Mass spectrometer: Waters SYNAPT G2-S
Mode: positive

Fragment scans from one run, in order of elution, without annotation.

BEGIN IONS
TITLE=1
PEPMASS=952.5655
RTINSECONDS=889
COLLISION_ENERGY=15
84.0736 36
243.1533 27
380.1961 26
542.8220 28
634.7278 27
638.2158 27
647.3538 48
655.8956 37
702.3837 40
735.6027 29
760.5057 26
765.3259 51
777.7017 45
799.5308 52
825.6204 35
844.8799 38
860.7761 54
871.5302 27
892.5027 38
894.1362 34
912.5613 53
913.7374 32
914.3231 28
917.0571 35
945.7273 28
946.9026 45
948.8890 72
949.2953 100
END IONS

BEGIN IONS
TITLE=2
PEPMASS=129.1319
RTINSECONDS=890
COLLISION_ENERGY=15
112.1047 100
END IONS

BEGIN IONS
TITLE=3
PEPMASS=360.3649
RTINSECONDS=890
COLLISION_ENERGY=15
91.0479 17
92.0510 3
120.0769 3
268.2982 44
269.3004 9
276.1123 3
360.3669 100
END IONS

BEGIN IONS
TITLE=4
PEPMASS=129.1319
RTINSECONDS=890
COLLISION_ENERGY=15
84.0723 24
112.1052 100
END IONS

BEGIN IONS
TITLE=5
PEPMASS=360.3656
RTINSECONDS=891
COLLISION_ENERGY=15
91.0448 3
91.0496 3
135.0967 2
156.9971 38
167.1382 2
197.8732 4
214.1051 2
214.9568 2
252.1034 3
261.7417 4
268.2975 41
269.3000 12
304.8084 5
309.0760 4
315.0956 2
321.0515 17
348.0105 7
356.3652 11
360.3664 100
END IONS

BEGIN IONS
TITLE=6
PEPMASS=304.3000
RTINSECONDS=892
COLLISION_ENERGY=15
91.0475 52
110.0501 5
123.0489 4
157.9392 7
157.9565 3
159.1117 6
171.0690 4
212.2321 71
213.2363 13
223.2267 5
242.1735 4
274.1594 18
304.3029 100
END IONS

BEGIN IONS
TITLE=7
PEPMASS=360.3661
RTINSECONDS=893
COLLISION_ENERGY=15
91.0468 20
145.0831 3
202.8817 4
256.2625 4
268.1416 3
268.2991 62
269.3011 10
269.3105 10
270.2404 9
317.1642 4
360.3659 100
END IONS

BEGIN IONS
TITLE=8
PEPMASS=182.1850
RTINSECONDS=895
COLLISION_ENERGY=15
113.1115 27
155.1158 35
156.0586 52
168.0691 48
182.1844 100
END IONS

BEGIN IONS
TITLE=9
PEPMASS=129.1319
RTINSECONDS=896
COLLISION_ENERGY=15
78.7374 18
107.7325 100
110.0639 9
END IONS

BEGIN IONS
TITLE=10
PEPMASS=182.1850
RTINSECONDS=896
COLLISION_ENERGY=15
55.0484 79
83.0762 38
106.0584 42
111.0683 35
150.0291 100
182.1852 79
END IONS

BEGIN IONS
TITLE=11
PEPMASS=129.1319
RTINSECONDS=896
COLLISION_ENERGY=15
84.0746 27
85.0776 12
86.6351 100
112.1054 27
112.3318 12
END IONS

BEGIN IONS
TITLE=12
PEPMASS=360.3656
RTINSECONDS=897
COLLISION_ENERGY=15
91.0468 25
169.9337 2
175.1183 3
179.0813 4
223.9133 5
245.0995 2
254.2500 2
268.2989 48
269.3006 13
275.0255 21
275.1503 3
289.8267 10
289.9198 3
312.0924 3
315.0382 2
341.6992 3
360.3661 100
END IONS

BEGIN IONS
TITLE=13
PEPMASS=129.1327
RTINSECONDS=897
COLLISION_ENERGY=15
84.0753 42
103.0464 100
112.1026 83
END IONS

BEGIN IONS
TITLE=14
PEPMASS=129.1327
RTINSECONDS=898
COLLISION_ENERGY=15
83.9544 8
98.0898 5
112.1058 14
125.0272 100
END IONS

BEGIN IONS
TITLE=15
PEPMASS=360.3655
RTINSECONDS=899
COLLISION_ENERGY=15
91.0473 11
211.2534 2
268.2986 40
269.3005 10
280.8862 2
315.0040 3
338.0847 2
344.1873 2
360.3661 100
END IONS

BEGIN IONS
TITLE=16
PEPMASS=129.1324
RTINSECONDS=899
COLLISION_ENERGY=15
85.0751 59
97.9878 100
98.0210 84
112.1061 52
END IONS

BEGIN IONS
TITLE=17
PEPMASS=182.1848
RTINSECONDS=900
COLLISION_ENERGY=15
80.0430 42
83.0794 40
106.0576 100
137.1010 68
182.1873 40
END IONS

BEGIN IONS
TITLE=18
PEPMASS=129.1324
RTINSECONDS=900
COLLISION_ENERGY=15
62.9045 100
79.2510 90
79.6375 4
84.0739 13
85.7389 6
86.3729 5
END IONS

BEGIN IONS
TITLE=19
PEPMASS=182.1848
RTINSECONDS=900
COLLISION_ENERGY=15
72.9391 37
93.0523 25
100.1051 22
140.0081 40
182.1857 100
END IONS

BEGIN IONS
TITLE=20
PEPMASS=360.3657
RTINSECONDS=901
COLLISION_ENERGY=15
91.0479 9
110.0474 2
170.0898 2
219.1058 1
237.9617 9
268.2937 19
268.2990 35
269.3031 3
286.3100 3
309.8740 3
317.6826 2
337.0967 3
347.3079 2
360.3658 100
END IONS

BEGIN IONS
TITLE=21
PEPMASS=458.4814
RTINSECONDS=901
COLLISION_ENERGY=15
91.0495 4
109.0963 15
121.0565 9
142.0775 8
154.0804 8
155.0097 27
164.9246 5
174.2056 4
212.2272 10
212.2342 17
212.2395 5
213.2339 7
213.2408 10
335.2887 5
366.4117 75
366.4243 19
367.4179 28
378.0126 7
389.2498 5
407.7620 6
410.1110 4
434.2377 4
445.1082 5
458.4763 51
458.4861 100
END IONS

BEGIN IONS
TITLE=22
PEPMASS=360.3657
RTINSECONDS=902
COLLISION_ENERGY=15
91.0467 14
117.0630 2
121.0565 2
156.0633 3
227.1987 2
254.9379 2
268.2989 44
269.3014 7
270.2995 2
297.0159 2
341.1338 11
360.3668 100
END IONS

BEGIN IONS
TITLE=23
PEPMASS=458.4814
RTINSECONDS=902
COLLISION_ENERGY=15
91.0472 5
121.0594 3
198.2172 5
207.0260 3
212.2330 26
245.8251 5
261.0418 2
266.9432 4
294.1479 2
366.4119 51
367.4161 12
375.1997 3
392.1418 2
419.9670 2
426.2674 4
458.4806 100
END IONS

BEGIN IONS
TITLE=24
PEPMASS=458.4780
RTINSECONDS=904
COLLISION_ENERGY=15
58.0577 4
91.0452 7
141.0600 2
175.7918 2
181.0156 2
181.0914 2
198.2156 4
209.0043 4
212.2310 22
213.2376 2
246.1225 2
258.1686 2
303.7693 4
313.1447 5
315.1817 6
324.1689 3
332.8882 3
339.3239 3
344.2534 2
351.0999 8
359.0367 3
366.4120 42
367.2012 6
367.2399 3
367.4160 24
414.9543 2
444.3629 2
458.4791 100
END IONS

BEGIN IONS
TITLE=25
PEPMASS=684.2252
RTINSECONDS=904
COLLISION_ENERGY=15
73.0392 7
147.0582 16
148.0610 10
207.0277 37
221.0795 44
221.0865 11
222.0806 19
266.9979 40
281.0509 29
282.0537 8
283.0401 9
283.0453 9
324.9875 17
341.0176 100
341.0242 29
342.0183 19
342.0282 7
343.0195 17
355.0731 56
356.0656 7
356.0719 10
400.9831 9
400.9954 24
429.0969 70
431.0995 15
489.0720 8
684.2159 25
684.2333 23
END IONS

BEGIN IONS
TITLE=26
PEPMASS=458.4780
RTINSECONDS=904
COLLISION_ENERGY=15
91.0456 3
113.0514 4
183.0557 3
212.2336 26
213.2348 3
339.0538 5
366.4125 65
367.4158 22
400.2559 5
458.4809 100
END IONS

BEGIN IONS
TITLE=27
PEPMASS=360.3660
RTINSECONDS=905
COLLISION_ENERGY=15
91.0468 11
92.0490 2
96.0846 2
188.1001 2
268.2972 37
269.3041 9
280.9579 2
293.8293 12
360.3661 100
END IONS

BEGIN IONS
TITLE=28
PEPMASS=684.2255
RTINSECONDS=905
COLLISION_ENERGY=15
73.0407 7
127.0801 6
146.1864 5
147.0586 13
149.0398 8
173.2044 17
207.0280 35
208.0284 5
209.0243 8
221.0813 36
266.9971 20
281.0490 10
283.0536 4
324.9855 7
326.9858 6
328.9688 5
341.0197 100
342.0197 35
343.0149 16
343.0250 6
355.0735 31
356.0727 14
400.9920 9
401.9915 5
429.0952 54
430.0990 25
431.0926 10
684.2202 30
END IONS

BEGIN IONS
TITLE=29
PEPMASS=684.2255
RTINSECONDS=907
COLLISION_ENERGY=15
73.0389 17
147.0592 15
148.0627 6
149.0384 10
206.1125 5
207.0282 23
208.0308 5
221.0800 23
221.0865 10
222.0831 6
266.9985 17
267.9945 7
281.0512 13
324.9901 10
341.0201 100
342.0198 35
343.0151 19
355.0744 33
356.0728 8
357.0692 10
400.9848 8
400.9929 6
429.0970 45
430.0934 16
430.1054 6
431.0959 11
489.0730 5
684.2271 29
END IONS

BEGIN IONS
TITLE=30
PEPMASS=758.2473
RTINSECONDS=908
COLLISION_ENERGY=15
73.0402 8
147.0602 13
207.0253 8
207.0307 7
221.0812 24
266.9922 5
267.0004 10
267.9985 6
269.0017 5
281.0508 100
282.0470 5
282.0556 10
283.0533 5
326.9646 11
341.0200 46
342.0234 12
355.0717 15
415.0389 6
415.0469 8
416.0472 11
417.0435 5
429.0963 19
430.0981 6
431.0920 4
503.1190 12
505.1150 9
618.6776 5
758.2523 18
END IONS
